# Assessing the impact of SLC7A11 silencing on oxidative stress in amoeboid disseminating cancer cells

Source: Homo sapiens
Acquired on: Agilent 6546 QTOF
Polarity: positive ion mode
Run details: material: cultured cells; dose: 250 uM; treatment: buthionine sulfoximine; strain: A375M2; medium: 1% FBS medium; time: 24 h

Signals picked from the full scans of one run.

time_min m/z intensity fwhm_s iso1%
10.60 1067.066 5.4e3 14 -
10.60 133.085 5.2e3 20 -
10.60 999.179 5.1e3 15 -
10.62 534.290 9.4e3 7 73
10.62 401.722 9.0e3 5 -
10.62 1006.691 7.6e3 16 -
10.62 1074.064 7.0e3 18 -
10.62 1150.501 6.6e3 12 -
10.62 1065.339 6.4e3 9 107
10.62 1073.794 6.2e3 11 -
10.62 465.227 5.4e3 5 -
10.64 1065.527 9.1e3 11 -
10.64 1155.622 6.3e3 6 -
10.64 1150.430 6.2e3 12 -
10.64 1065.327 6.2e3 10 111
10.64 1065.871 6.1e3 8 -
10.64 448.226 5.8e3 4 -
10.64 1068.596 5.6e3 9 -
10.64 1006.938 5.3e3 14 -
10.64 1150.788 5.1e3 6 -
10.65 326.867 6.6e3 33 -
10.65 999.064 6.3e3 6 -
10.65 1073.858 5.1e3 11 127
10.65 1085.733 5.1e3 5 -
10.67 1111.601 1.9e4 7 59
10.67 575.282 1.4e4 6 47
10.67 556.304 1.2e4 10 58
10.67 562.338 8.2e3 7 54
10.67 1006.874 6.2e3 17 -
10.67 1150.644 6.1e3 17 -
10.67 176.979 6.0e3 21 -
10.67 1065.735 5.6e3 7 -
10.67 195.112 5.2e3 18 -
10.67 1065.602 5.0e3 10 -
10.69 740.460 2.5e4 5 36
10.69 373.211 2.3e4 4 29
10.69 392.189 5.8e3 4 -
10.69 761.388 5.4e3 4 -
10.70 415.222 2.4e4 5 32
10.70 824.479 1.3e4 5 -
10.70 741.383 1.1e4 6 37
10.70 146.972 5.5e3 11 -
10.72 423.735 1.8e4 5 36
10.72 653.333 7.3e3 11 -
10.72 382.186 7.0e3 5 -
10.72 434.199 6.1e3 4 -
10.72 623.302 5.9e3 10 68
10.74 430.263 8.4e3 4 -
10.74 641.326 6.8e3 7 -
10.74 648.752 5.7e3 19 -
10.75 1155.628 1.7e4 7 69
10.75 597.295 1.4e4 7 59
10.75 578.318 1.3e4 7 48
10.75 584.353 9.0e3 9 62
10.75 626.771 5.2e3 30 -
10.77 175.033 5.2e3 5 -
10.79 395.224 1.7e4 5 36
10.79 784.486 1.6e4 5 -
10.79 619.306 1.2e4 8 74
10.79 323.119 1.1e4 4 -
10.79 403.737 1.1e4 5 -
10.79 347.202 5.3e3 19 -
10.80 873.462 3.2e4 6 52
10.80 437.234 2.1e4 8 28
10.80 1199.653 2.0e4 7 70
10.80 445.748 1.9e4 5 39
10.80 868.506 1.3e4 5 36
10.80 600.330 1.2e4 6 69
10.80 645.315 8.4e3 7 64
10.80 613.340 7.1e3 10 -
10.80 126.127 6.6e3 25 -
10.80 197.988 6.5e3 13 -
10.82 606.366 1.3e4 6 64
10.82 586.029 1.3e4 15 -
10.82 158.026 1.0e4 13 -
10.82 616.828 6.4e3 10 -
10.82 201.068 6.4e3 13 -
10.82 184.042 6.3e3 8 -
10.82 202.052 6.2e3 13 -
10.82 404.200 6.0e3 6 -
10.82 592.044 6.0e3 13 -
10.82 596.298 5.4e3 8 62
10.84 326.128 2.0e4 16 20
10.84 370.096 6.9e3 5 -
10.85 460.251 1.9e4 5 24
10.85 641.321 1.3e4 7 67
10.85 521.306 6.3e3 4 -
10.85 678.868 6.2e3 6 -
10.87 355.061 3.4e4 6 21
10.87 833.467 2.5e4 5 44
10.87 1243.679 2.2e4 6 60
10.87 622.343 1.3e4 7 61
10.87 425.750 1.2e4 5 61
10.87 429.886 1.2e4 8 63
10.87 628.380 1.1e4 8 90
10.87 291.093 1.1e4 4 -
10.87 828.510 1.1e4 5 -
10.87 417.236 9.4e3 5 -
10.87 352.128 9.1e3 4 -
10.87 1238.721 7.7e3 5 -
10.87 396.895 7.6e3 41 -
10.87 667.326 7.1e3 7 60
10.89 127.086 3.1e4 6 -
10.89 113.070 2.8e4 5 -
10.89 471.057 2.4e4 5 -
10.89 917.488 2.0e4 6 53
10.89 296.158 2.0e4 6 -
10.89 295.095 1.4e4 5 -
10.89 382.102 1.4e4 5 -
10.89 467.761 1.3e4 5 51
10.89 229.153 1.3e4 5 -
10.89 628.378 1.2e4 8 84
10.89 144.065 1.2e4 5 -
10.89 493.038 1.1e4 5 -
10.89 143.081 9.5e3 5 -
10.89 459.250 9.5e3 4 -
10.89 113.005 9.2e3 8 -
10.89 141.101 9.1e3 4 -
10.89 212.036 8.9e3 9 -
10.89 647.021 7.7e3 4 -
10.89 912.531 7.4e3 4 -
10.89 183.148 6.8e3 5 -
10.89 110.975 6.6e3 6 -
10.89 158.117 6.4e3 4 -
10.89 574.282 6.2e3 6 -
10.89 455.080 5.6e3 4 -
10.89 509.005 5.5e3 4 -
10.90 479.243 3.1e4 5 15
10.90 348.236 3.1e4 7 16
10.90 112.111 9.9e3 5 -
10.90 474.288 9.1e3 5 -
10.90 166.046 8.5e3 8 -
10.90 515.021 6.5e3 4 -
10.92 1287.704 2.0e4 6 49
10.92 650.391 1.6e4 7 81
10.92 644.356 1.3e4 7 49
10.92 689.340 6.3e3 9 62
10.94 663.334 1.4e4 7 74
10.95 444.562 2.3e4 8 59
10.95 489.774 1.4e4 5 51
10.95 447.764 1.2e4 5 -
10.95 877.492 1.2e4 5 -
10.95 961.512 1.1e4 5 -
10.95 260.184 8.0e3 4 -
10.95 366.077 5.9e3 13 -
10.95 533.305 5.0e3 5 -
10.97 492.251 3.1e4 6 46
10.97 416.084 1.9e4 14 -
10.97 410.069 1.1e4 14 -
10.97 666.369 1.1e4 7 70
10.97 608.010 7.0e3 17 -
10.97 255.943 5.7e3 133 -
10.97 231.049 5.2e3 11 -
10.97 783.972 5.2e3 13 -
10.99 685.347 1.3e4 7 60
10.99 672.404 1.1e4 7 67
10.99 1331.732 8.3e3 7 77
10.99 711.354 7.1e3 5 -
10.99 235.094 5.9e3 6 -
11.00 448.227 5.5e3 4 -
11.02 153.101 5.9e3 6 -
11.04 472.254 2.4e4 4 42
11.04 514.264 1.8e4 5 46
11.04 701.490 1.8e4 5 40
11.04 707.360 1.1e4 6 60
11.04 694.416 1.1e4 7 53
11.04 511.786 9.5e3 5 -
11.04 469.777 8.5e3 4 -
11.04 1005.538 7.9e3 4 -
11.04 323.120 7.2e3 4 -
11.04 688.382 7.0e3 7 64
11.04 466.584 6.8e3 9 96
11.04 921.518 6.4e3 4 -
11.04 472.596 6.0e3 4 -
11.05 523.269 2.0e4 5 -
11.05 518.314 8.0e3 4 -
11.05 1375.754 6.1e3 7 71
11.07 318.141 2.2e4 6 -
11.07 471.058 2.1e4 6 -
11.07 229.153 1.1e4 6 -
11.07 125.070 8.0e3 4 -
11.07 183.111 7.4e3 4 -
11.07 144.065 7.1e3 5 -
11.07 710.395 6.5e3 7 63
11.07 669.000 5.9e3 4 -
11.07 515.021 5.6e3 5 -
11.07 509.004 5.4e3 5 -
11.07 325.121 5.1e3 4 -
11.09 488.587 3.1e4 14 64
11.09 115.086 2.5e4 6 -
11.09 557.252 1.6e4 4 -
11.09 113.070 1.3e4 5 -
11.09 112.111 1.3e4 5 -
11.09 493.039 1.3e4 6 -
11.09 127.058 1.2e4 6 -
11.09 183.148 1.2e4 4 -
11.09 295.095 1.2e4 6 -
11.09 486.935 1.1e4 8 46
11.09 169.132 1.0e4 4 -
11.09 716.431 8.5e3 8 66
11.09 729.373 6.7e3 8 74
11.09 647.021 6.6e3 5 -
11.09 363.081 5.2e3 4 -
11.10 416.084 2.0e4 5 -
11.10 536.277 1.2e4 5 47
11.10 491.789 7.3e3 4 -
11.10 1419.783 6.8e3 6 -
11.10 370.096 6.5e3 4 -
11.10 197.988 5.2e3 4 -
11.12 326.130 2.0e4 7 -
11.12 494.267 1.3e4 4 41
11.12 560.267 6.7e3 6 -
11.14 740.921 2.4e4 6 68
11.14 301.160 1.3e4 5 -
11.14 501.610 1.1e4 8 104
11.14 495.935 7.6e3 11 73
11.14 751.383 5.4e3 13 78
11.14 738.444 5.3e3 12 104
11.15 255.132 1.3e4 5 -
11.15 216.121 8.9e3 5 -
11.15 176.979 6.1e3 15 -
11.15 494.282 5.4e3 6 -
11.17 304.210 2.5e4 5 -
11.17 857.458 1.3e4 6 50
11.17 182.189 9.9e3 5 -
11.19 516.284 1.9e4 7 50
11.19 762.933 1.5e4 12 74
11.19 831.446 6.9e3 4 -
11.19 282.903 5.7e3 37 -
11.19 828.970 5.3e3 10 -
11.20 567.295 1.4e4 6 -
11.20 857.468 6.6e3 8 -
11.22 532.613 2.5e4 7 92
11.22 787.425 2.2e4 7 85
11.22 533.303 1.9e4 5 -
11.22 530.962 1.1e4 6 73
11.22 784.945 9.0e3 13 94
11.22 510.611 7.1e3 6 86
11.22 784.955 5.2e3 10 -
11.24 326.867 5.6e3 55 -
11.25 547.288 1.9e4 11 72
11.25 545.637 9.9e3 7 57
11.25 538.294 5.7e3 5 -
11.27 809.438 1.3e4 7 74
11.27 806.957 6.9e3 13 -
11.29 396.884 5.3e3 10 -
11.30 304.152 1.6e4 5 -
11.30 561.963 1.3e4 11 81
11.30 560.313 9.7e3 6 70
11.30 611.321 8.9e3 5 -
11.30 281.173 6.0e3 5 -
11.30 632.784 5.6e3 60 -
11.32 560.306 8.4e3 6 81
11.32 831.450 7.8e3 11 71
11.32 831.950 6.4e3 12 56
11.34 103.955 2.4e4 41 -
11.34 304.210 1.8e4 4 -
11.34 318.140 1.4e4 6 -
11.35 576.638 7.9e3 12 89
11.35 440.859 7.2e3 76 -
11.37 853.465 5.6e3 7 73
11.37 271.149 5.2e3 10 -
11.37 120.080 5.0e3 7 -
11.39 174.057 1.0e4 6 -
11.39 591.314 5.4e3 12 -
11.39 146.972 5.3e3 29 -
11.39 589.661 5.2e3 7 -
11.40 353.114 2.5e4 7 30
11.40 160.042 1.1e4 6 -
11.40 105.953 1.0e4 62 -
11.40 375.096 9.3e3 4 -
11.42 331.106 7.8e3 6 -
11.42 128.052 5.3e3 6 -
11.44 134.099 5.4e3 140 -
11.45 317.191 7.2e3 16 -
11.45 360.199 6.1e3 4 -
11.47 132.080 2.8e4 5 -
11.47 130.064 1.8e4 5 -
11.47 158.083 1.8e4 5 -
11.47 118.064 1.7e4 5 -
11.47 117.057 1.2e4 5 -
11.47 374.106 8.7e3 4 -
11.47 170.059 7.6e3 4 -
11.47 544.052 5.9e3 4 -
11.49 146.059 2.7e4 5 -
11.49 144.080 2.0e4 5 -
11.49 143.072 1.3e4 5 -
11.49 115.053 1.1e4 6 -
11.49 142.064 7.8e3 4 -
11.50 313.118 1.3e4 9 -
11.52 375.038 1.4e4 9 26
11.52 488.245 1.1e4 4 -
11.52 158.968 5.1e3 33 -
11.54 626.769 5.9e3 56 -
11.55 349.141 2.7e4 6 26
11.55 181.096 1.6e4 4 -
11.55 371.123 9.3e3 6 -
11.59 229.139 7.7e3 8 -
11.60 287.068 2.8e4 5 -
11.60 332.125 2.7e4 5 19
11.60 235.073 2.3e4 5 -
11.60 155.080 2.2e4 5 -
11.60 218.047 1.2e4 5 -
11.60 169.096 1.2e4 5 -
11.60 249.156 9.0e3 22 -
11.60 126.127 7.8e3 35 -
11.60 596.011 6.9e3 4 -
11.60 580.044 6.7e3 5 -
11.60 176.979 6.2e3 26 -
11.60 478.806 5.7e3 30 -
11.60 749.993 5.3e3 4 -
11.62 214.927 1.4e4 43 -
11.62 574.030 1.3e4 5 -
11.62 196.916 8.7e3 50 -
11.62 445.361 8.3e3 5 -
11.62 204.038 5.8e3 15 -
11.62 394.851 5.2e3 70 -
11.64 303.175 8.8e3 6 -
11.65 321.129 8.0e3 6 -
11.65 240.148 7.2e3 5 -
11.67 144.080 3.3e4 5 -
11.67 374.106 2.0e4 5 -
11.67 143.072 2.0e4 5 -
11.67 368.097 1.9e4 5 -
11.67 170.059 1.3e4 5 -
11.67 142.064 1.2e4 6 -
11.67 199.070 9.6e3 5 -
11.67 329.155 9.5e3 6 -
11.67 681.004 8.7e3 5 -
11.67 544.052 8.1e3 5 -
11.67 374.915 7.1e3 41 -
11.67 117.069 5.8e3 4 -
11.67 359.106 5.6e3 5 -
11.67 566.032 5.3e3 4 -
11.69 117.056 3.0e4 5 -
11.69 104.049 2.8e4 5 -
11.69 505.041 2.4e4 6 19
11.69 263.137 2.1e4 6 -
11.69 146.095 1.7e4 6 -
11.69 107.048 1.6e4 4 -
11.69 115.053 1.6e4 5 -
11.69 131.048 1.5e4 5 -
11.69 527.022 1.1e4 6 -
11.69 329.079 1.1e4 5 -
11.69 105.044 9.9e3 5 -
11.69 129.069 8.5e3 5 -
11.69 172.074 7.9e3 5 -
11.69 213.072 7.9e3 4 -
11.69 149.059 6.9e3 4 -
11.69 143.080 6.9e3 5 -
11.69 104.056 6.8e3 4 -
11.69 533.038 6.4e3 5 -
11.69 217.132 6.4e3 4 -
11.69 105.069 6.2e3 5 -
11.69 102.046 6.2e3 5 -
11.69 397.065 6.1e3 4 -
11.69 489.064 5.8e3 4 -
11.69 702.983 5.6e3 4 -
11.69 724.968 5.4e3 5 -
11.69 511.050 5.1e3 4 -
11.70 127.057 5.4e3 13 -
11.74 396.894 6.5e3 26 -
11.79 314.127 1.4e4 4 -
11.79 443.187 5.5e3 4 -
11.80 105.953 9.4e3 24 -
11.82 275.105 7.7e3 5 -
11.85 214.926 9.8e3 12 -
11.85 345.186 8.9e3 12 -
11.87 200.142 1.5e4 5 -
11.89 339.205 1.3e4 4 -
11.90 349.141 1.7e4 5 -
11.90 181.096 9.0e3 5 -
11.92 371.122 1.2e4 5 -
11.92 922.008 5.1e3 18 -
11.94 245.221 1.4e4 4 -
11.97 239.087 1.3e4 5 -
11.99 134.070 1.4e4 5 -
11.99 201.101 5.7e3 25 -
12.00 324.049 1.5e4 5 -
12.00 387.102 1.2e4 5 -
12.00 305.217 9.8e3 4 -
12.00 405.112 9.1e3 5 -
12.05 1292.529 1.3e4 7 -
12.05 1121.793 1.2e4 7 -
12.05 1120.268 1.1e4 6 -
12.05 1120.540 1.1e4 8 -
12.05 1201.990 1.1e4 10 -
12.05 1121.925 1.0e4 7 -
12.05 1121.664 9.5e3 8 102
12.05 1050.309 8.9e3 7 -
12.05 1124.522 8.6e3 8 -
12.05 1051.804 8.5e3 8 -
12.05 1292.284 7.4e3 6 -
12.05 1050.621 7.3e3 4 -
12.05 1123.060 7.3e3 7 108
12.05 1123.260 7.1e3 7 -
12.05 1292.680 7.0e3 8 -
12.05 1050.558 6.9e3 5 -
12.05 1292.762 6.4e3 7 -
12.05 1124.458 6.1e3 5 -
